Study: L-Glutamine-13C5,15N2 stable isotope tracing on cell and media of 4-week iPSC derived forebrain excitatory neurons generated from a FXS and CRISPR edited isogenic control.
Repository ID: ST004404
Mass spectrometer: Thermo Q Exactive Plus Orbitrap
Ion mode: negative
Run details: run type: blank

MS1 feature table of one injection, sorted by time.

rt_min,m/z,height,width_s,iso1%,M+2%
7.09,119.024,8.5e4,20,-,-
7.09,162.959,8.4e4,13,-,-
7.09,236.060,7.9e4,9,-,-
7.09,161.082,6.6e4,26,-,-
7.09,206.070,6.5e4,10,-,-
7.09,338.004,1.6e5,6,6,6
7.11,103.002,2.1e5,19,-,-
7.11,344.102,1.3e5,6,6,-
7.11,90.970,9.4e4,75,-,-
7.11,167.020,9.4e4,10,-,-
7.11,165.018,6.3e4,65,-,-
7.11,151.039,6.2e4,45,-,-
7.14,163.024,5.1e5,26,-,-
7.14,260.980,1.2e5,9,-,-
7.14,351.067,1.1e5,5,-,-
7.14,186.020,1.1e5,9,-,-
7.14,166.034,9.5e4,10,-,-
7.14,74.992,8.4e4,47,-,-
7.14,204.031,7.0e4,7,-,-
7.16,80.915,5.3e5,7,-,-
7.16,258.982,1.3e5,6,-,-
7.16,220.007,1.0e5,6,-,-
7.16,322.058,9.5e4,6,-,-
7.17,221.997,1.5e5,7,-,-
7.17,254.882,6.4e4,12,-,-
7.19,78.917,4.4e5,13,-,-
7.19,252.884,9.5e4,10,-,-
7.19,257.819,8.9e4,4,-,-
7.19,255.822,7.9e4,6,-,-
7.19,157.011,6.1e4,7,-,-
7.19,308.996,5.9e4,10,-,-
7.21,322.083,2.7e5,9,-,-
7.21,236.938,7.7e4,6,-,-
7.21,238.936,7.2e4,6,-,-
7.23,192.988,4.3e5,9,-,-
7.23,194.985,1.6e5,9,-,-
7.23,411.106,1.3e5,6,12,-
7.23,309.064,7.4e4,7,-,-
7.23,391.001,7.0e4,6,-,-
7.24,313.024,2.0e5,6,-,-
7.26,169.833,1.7e5,19,-,-
7.26,271.067,1.4e5,7,-,-
7.26,167.836,1.3e5,9,-,-
7.26,356.993,7.7e4,7,-,-
7.26,216.954,7.2e4,6,-,-
7.26,214.956,6.9e4,6,-,-
7.28,209.060,4.5e5,13,-,-
7.28,529.163,4.5e5,7,19,8
7.28,334.992,3.7e5,9,14,-
7.28,322.095,2.5e5,7,12,-
7.28,170.832,1.6e5,11,-,-
7.28,136.891,1.2e5,23,-,-
7.28,354.995,8.8e4,9,-,-
7.28,364.044,8.6e4,5,-,-
7.28,208.052,8.6e4,9,-,-
7.28,333.995,7.7e4,9,-,-
7.28,152.871,7.4e4,6,-,-
7.28,172.829,7.0e4,7,-,-
7.28,462.129,7.0e4,6,-,-
7.29,383.027,1.3e5,4,-,-
7.29,580.186,7.0e4,9,24,-
7.29,382.031,5.8e4,6,-,-
7.31,191.055,3.7e5,13,-,-
7.31,87.007,3.0e5,75,-,-
7.31,194.996,2.1e5,9,-,-
7.31,406.018,1.9e5,5,-,-
7.31,378.097,1.3e5,10,-,-
7.31,258.075,1.3e5,7,-,-
7.31,226.996,9.7e4,16,-,-
7.31,188.092,9.1e4,14,-,-
7.31,369.004,7.5e4,9,-,-
7.31,168.835,6.8e4,19,-,-
7.31,269.015,6.1e4,6,-,-
7.31,176.985,5.9e4,6,-,-
7.31,315.985,3.1e5,7,-,-
7.31,470.115,2.0e5,5,16,-
7.31,408.016,1.3e5,7,-,-
7.31,394.959,1.3e5,7,15,-
7.31,220.993,7.6e4,6,-,-
7.31,318.978,7.3e4,6,-,-
7.31,262.039,6.9e4,9,-,-
7.31,442.009,6.4e4,11,-,-
7.33,325.095,1.5e5,14,-,-
7.33,240.003,1.5e5,7,-,-
7.33,317.981,1.4e5,6,-,-
7.33,214.072,1.4e5,11,-,-
7.33,108.019,1.3e5,6,-,-
7.33,241.000,1.3e5,6,-,-
7.33,161.025,1.3e5,7,-,-
7.33,122.060,9.8e4,20,-,-
7.33,216.088,8.9e4,6,-,-
7.33,196.061,8.6e4,6,-,-
7.33,335.043,8.5e4,13,-,-
7.33,242.104,8.3e4,12,-,-
7.33,260.078,8.1e4,9,-,-
7.33,228.089,6.2e4,6,-,-
7.33,241.007,6.2e4,6,-,-
7.33,267.019,5.8e4,9,-,-
7.33,384.050,3.0e5,10,14,34
7.33,653.191,6.7e4,9,23,-
7.33,342.978,5.8e4,6,-,-
7.35,377.086,4.1e5,7,-,-
7.35,336.899,3.7e5,7,25,10
7.35,200.092,3.7e5,11,-,-
7.35,165.836,3.6e5,10,-,-
7.35,194.083,3.0e5,9,-,-
7.35,430.065,2.6e5,6,-,-
7.35,216.045,2.5e5,7,-,-
7.35,328.169,2.4e5,10,20,29
7.35,314.126,1.6e5,6,-,-
7.35,323.038,1.5e5,11,-,-
7.35,146.866,1.5e5,9,-,-
7.35,264.091,1.4e5,6,-,-
7.35,366.886,1.3e5,7,-,-
7.35,275.935,1.3e5,6,-,-
7.35,174.059,1.2e5,7,-,-
7.35,248.054,1.2e5,10,-,-
7.35,329.153,1.1e5,14,-,-
7.35,136.862,1.1e5,19,-,-
7.35,292.140,1.1e5,11,-,-
7.35,352.088,1.1e5,6,-,-
7.35,335.902,1.0e5,7,-,-
7.35,195.050,1.0e5,11,-,-
7.35,240.008,9.4e4,6,-,-
7.35,292.068,9.1e4,7,-,-
7.35,362.028,8.5e4,13,-,-
7.35,178.071,8.0e4,7,-,-
7.35,270.798,7.8e4,7,-,-
7.35,251.945,7.1e4,4,-,-
7.35,387.154,7.1e4,9,-,-
7.35,422.012,6.4e4,6,-,-
7.35,396.866,6.3e4,7,-,-
7.36,276.932,4.4e5,7,-,-
7.36,303.049,1.6e5,10,-,-
7.36,384.038,1.3e5,7,-,-
7.36,295.050,1.2e5,9,-,-
7.36,379.083,9.9e4,9,-,-
7.36,234.930,9.9e4,7,-,-
7.36,508.043,6.0e4,7,-,-
7.38,163.839,3.6e5,10,-,-
7.38,287.912,3.1e5,7,-,-
7.38,311.912,2.8e5,6,-,-
7.38,162.842,2.5e5,7,-,-
7.38,164.839,2.3e5,7,-,-
7.38,252.942,2.3e5,6,-,-
7.38,211.931,2.2e5,9,-,-
7.38,234.921,2.1e5,7,-,-
7.38,268.902,2.0e5,7,-,-
7.38,197.957,1.9e5,7,-,-
7.38,329.923,1.9e5,7,-,-
7.38,146.045,1.8e5,11,-,-
7.38,292.892,1.6e5,7,-,-
7.38,150.886,1.5e5,10,-,-
7.38,144.869,1.3e5,9,-,-
7.38,212.928,1.3e5,9,-,-
7.38,406.903,1.1e5,11,-,-
7.38,259.921,1.0e5,6,-,-
7.38,346.891,9.8e4,6,-,-
7.38,277.932,9.6e4,6,-,-
7.38,278.125,9.1e4,9,-,-
7.38,429.069,8.9e4,9,-,-
7.38,116.003,7.9e4,7,-,-
7.38,173.957,7.8e4,7,-,-
7.38,108.901,7.2e4,6,-,-
7.38,346.879,7.1e4,6,-,-
7.38,386.035,6.6e4,6,-,-
7.38,233.924,2.7e5,7,-,-
7.38,220.082,2.5e5,9,-,-
7.38,257.925,1.5e5,7,-,-
7.38,251.004,1.4e5,6,-,-
7.38,294.994,1.1e5,7,-,-
7.38,268.801,1.0e5,6,-,-
7.38,338.051,8.9e4,9,-,-
7.38,386.094,7.4e4,7,-,-
7.38,270.899,7.0e4,9,-,-
7.38,370.869,6.6e4,7,-,-
7.40,237.124,6.0e5,16,-,-
7.40,209.934,5.7e5,10,-,-
7.40,288.090,5.3e5,6,15,-
7.40,207.068,5.0e5,6,-,-
7.40,232.083,4.0e5,6,9,12
7.40,134.894,3.0e5,21,-,-
7.40,154.946,2.7e5,10,-,-
7.40,246.057,2.5e5,12,-,-
7.40,262.093,2.4e5,7,9,-
7.40,310.902,2.2e5,7,-,-
7.40,364.890,2.2e5,7,20,-
7.40,363.023,1.9e5,7,8,-
7.40,202.072,1.5e5,14,-,-
7.40,152.883,1.4e5,7,-,-
7.40,289.909,1.2e5,7,-,-
7.40,236.105,1.2e5,10,-,-
7.40,462.056,1.1e5,7,-,-
7.40,254.939,1.1e5,6,-,-
7.40,206.071,1.1e5,6,-,-
7.40,193.035,9.9e4,9,-,-
7.40,390.982,9.5e4,9,-,-
7.40,290.906,8.5e4,6,-,-
7.40,379.136,8.4e4,7,-,-
7.40,340.047,8.3e4,6,-,-
